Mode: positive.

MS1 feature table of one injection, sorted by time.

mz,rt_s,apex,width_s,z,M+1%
337.073,246,1.4e2,3,-,-
303.138,246,1.2e2,4,-,-
383.081,246,9.2e1,2,-,-
169.038,246,7.6e1,3,-,-
319.108,246,7.5e1,3,-,-
334.063,246,6.6e1,3,-,-
339.069,246,6.1e1,2,-,-
218.099,246,1.1e2,3,-,-
556.165,246,6.0e1,3,-,-
156.989,246,5.4e1,4,-,-
149.931,246,5.4e1,20,-,-
218.097,247,1.1e2,3,-,-
663.137,247,1.9e2,3,-,-
664.128,247,5.7e1,4,-,-
421.002,248,9.0e1,3,-,-
422.004,248,7.6e1,4,-,-
211.057,248,1.9e2,3,-,-
338.994,248,1.6e2,4,-,-
325.049,248,1.3e2,4,-,-
426.009,248,1.0e2,3,-,-
161.022,248,7.8e1,4,-,-
423.001,248,7.7e1,3,-,-
378.013,248,6.3e1,4,-,-
164.017,249,1.8e2,4,-,-
105.036,249,8.3e1,4,-,-
236.280,251,5.1e1,2,-,-
237.182,252,1.8e2,4,-,-
384.976,252,6.4e1,3,-,-
973.198,252,1.6e2,3,-,-
705.107,252,1.5e2,4,1,33
977.143,252,1.2e2,3,-,-
697.083,252,8.9e1,3,-,-
418.056,252,8.5e1,5,-,-
623.108,252,8.3e1,3,2,76
617.144,252,7.9e1,3,1,31
340.151,252,6.7e1,4,-,-
381.042,253,1.4e2,4,1,28
231.045,253,1.4e2,2,-,-
345.108,253,1.3e2,3,-,-
418.047,253,9.8e1,5,-,-
127.037,253,9.8e1,4,-,-
377.049,253,9.7e1,4,-,-
413.071,253,8.0e1,2,1,39
361.083,253,7.7e1,4,-,-
460.013,253,5.6e1,3,-,-
304.974,253,6.7e1,4,-,-
322.986,253,6.3e1,5,-,-
376.038,253,5.8e1,3,-,-
190.023,253,5.7e1,4,-,-
262.968,253,5.0e1,4,-,-
182.961,256,5.7e1,21,-,-
251.086,256,6.8e1,3,-,-
177.052,256,5.0e1,32,-,-
443.289,257,1.3e2,3,-,-
147.933,257,7.4e1,67,-,-
186.968,258,1.1e2,11,-,-
140.993,258,8.0e1,6,-,-
741.217,259,9.3e1,4,1,41
189.128,259,5.2e1,4,-,-
207.137,259,7.4e1,2,1,19
489.116,259,5.6e1,3,-,-
114.960,259,5.4e1,17,-,-
112.015,260,4.9e1,15,-,-
186.980,261,5.4e1,4,-,-
138.978,262,1.2e2,74,-,-
154.965,262,7.5e1,39,-,-
514.217,263,6.2e1,3,-,-
382.836,264,5.0e1,5,-,-
365.111,264,2.0e2,3,-,-
223.103,264,1.1e2,3,-,-
333.087,264,6.9e1,3,-,-
160.042,265,1.6e2,3,1,11
206.076,265,1.6e2,3,-,-
233.088,265,1.2e2,3,1,27
186.955,265,5.9e1,7,-,-
399.017,265,4.8e1,3,-,-
140.951,266,9.6e1,59,-,-
182.958,267,5.0e1,4,-,-
411.133,268,4.8e1,3,-,-
281.059,269,5.2e1,3,-,-
189.124,269,8.6e1,4,-,-
140.950,270,8.9e1,4,-,-
178.988,270,4.9e1,21,-,-
181.120,270,6.7e1,3,-,-
114.958,270,5.0e1,12,-,-
717.135,272,1.5e2,3,-,-
342.207,272,1.1e2,3,-,-
632.074,272,1.0e2,3,1,49
694.112,272,1.0e2,4,-,-
163.129,272,8.6e1,4,-,-
960.261,272,7.3e1,2,-,-
707.043,272,6.3e1,4,-,-
1065.174,272,5.8e1,2,-,-
705.041,272,5.1e1,2,-,-
635.083,272,4.9e1,5,-,-
681.091,273,1.9e2,3,1,31
1067.185,273,1.7e2,2,-,-
528.049,273,1.5e2,3,-,-
363.137,273,1.5e2,4,-,-
674.102,273,1.3e2,3,1,37
601.139,273,1.1e2,4,-,-
1069.176,273,1.0e2,3,-,-
533.046,273,9.8e1,4,-,-
1211.236,273,5.8e1,2,-,-
534.044,273,5.6e1,3,-,-
548.061,273,4.9e1,4,1,30
520.184,276,7.8e1,4,-,-
140.951,277,1.0e2,18,-,-
125.963,277,5.8e1,46,-,-
219.098,278,1.0e2,4,-,-
783.297,279,2.0e2,2,1,48
140.991,281,9.6e1,11,-,-
306.092,281,7.9e1,3,-,-
130.064,281,7.8e1,4,-,-
111.017,283,1.9e2,5,-,-
348.987,283,1.9e2,4,-,-
112.015,283,8.0e1,6,-,-
182.961,283,5.1e1,8,-,-
397.160,284,5.1e1,4,-,-
373.124,284,6.4e1,6,-,-
471.121,284,5.7e1,3,-,-
563.065,285,1.4e2,4,-,-
409.176,285,1.0e2,3,1,28
186.968,285,9.9e1,7,-,-
369.183,285,9.3e1,2,-,-
489.131,285,9.0e1,3,-,-
177.052,285,7.6e1,16,-,-
325.103,285,6.4e1,5,-,-
125.965,285,6.1e1,9,-,-
207.063,286,6.4e1,3,-,-
139.987,286,5.7e1,6,-,-
541.173,288,1.6e2,5,1,30
905.136,289,1.3e2,3,-,-
436.017,289,1.8e2,5,-,-
465.046,289,1.3e2,3,-,-
233.968,289,1.1e2,2,-,-
605.047,289,7.3e1,3,-,-
471.127,289,7.2e1,3,-,-
790.115,289,6.4e1,3,-,-
207.801,290,1.8e2,2,-,-
527.095,290,1.8e2,3,-,-
1074.150,290,1.8e2,3,-,-
621.064,290,1.7e2,4,1,28
517.128,290,1.2e2,3,-,-
776.076,290,1.2e2,4,1,61
715.016,290,1.2e2,4,-,-
601.055,290,1.1e2,3,-,-
1473.146,290,1.0e2,3,1,65
439.028,290,9.9e1,8,-,-
664.118,290,8.9e1,3,-,-
665.126,290,8.8e1,3,-,-
513.089,290,8.8e1,3,-,-
619.066,290,8.6e1,4,-,-
696.148,290,8.5e1,3,-,-
1021.224,290,8.3e1,2,-,-
531.105,290,8.0e1,3,-,-
798.116,290,7.6e1,4,-,-
1201.073,290,6.8e1,3,1,91
861.016,290,6.7e1,4,-,-
1089.153,290,6.5e1,3,1,61
1049.188,290,5.8e1,2,-,-
1088.160,290,5.6e1,2,-,-
702.114,290,5.4e1,3,-,-
679.135,290,2.0e2,3,1,64
771.090,290,1.7e2,4,-,-
633.098,290,1.6e2,3,1,34
357.073,290,1.4e2,4,-,-
383.105,290,1.3e2,3,-,-
663.112,290,1.2e2,3,-,-
1059.151,290,1.2e2,4,-,-
743.079,290,1.1e2,5,-,-
1061.125,290,1.1e2,4,1,57
1145.189,290,1.0e2,4,-,-
749.090,290,9.2e1,4,-,-
149.931,290,6.9e1,41,-,-
147.043,290,6.3e1,3,-,-
604.057,290,6.2e1,4,-,-
1045.198,290,6.2e1,3,-,-
1131.081,290,6.1e1,3,-,-
415.973,290,5.9e1,5,-,-
447.087,290,5.7e1,5,-,-
700.622,290,5.6e1,2,2,116
1205.044,290,5.5e1,8,1,80
995.027,290,5.3e1,5,-,-
709.100,290,5.1e1,3,-,-
325.049,291,1.9e2,8,-,-
655.204,291,1.8e2,3,1,35
789.107,291,1.3e2,4,-,-
392.037,291,1.2e2,4,-,-
327.067,291,9.0e1,3,-,-
1059.136,291,8.6e1,4,1,59
721.057,291,8.1e1,3,-,-
415.009,291,5.9e1,5,-,-
763.151,292,1.5e2,3,-,-
327.063,292,7.5e1,7,-,-
233.967,292,1.4e2,5,-,-
765.148,292,6.4e1,2,-,-
355.056,294,1.8e2,3,-,-
864.959,294,1.6e2,3,1,37
705.123,294,1.1e2,3,-,-
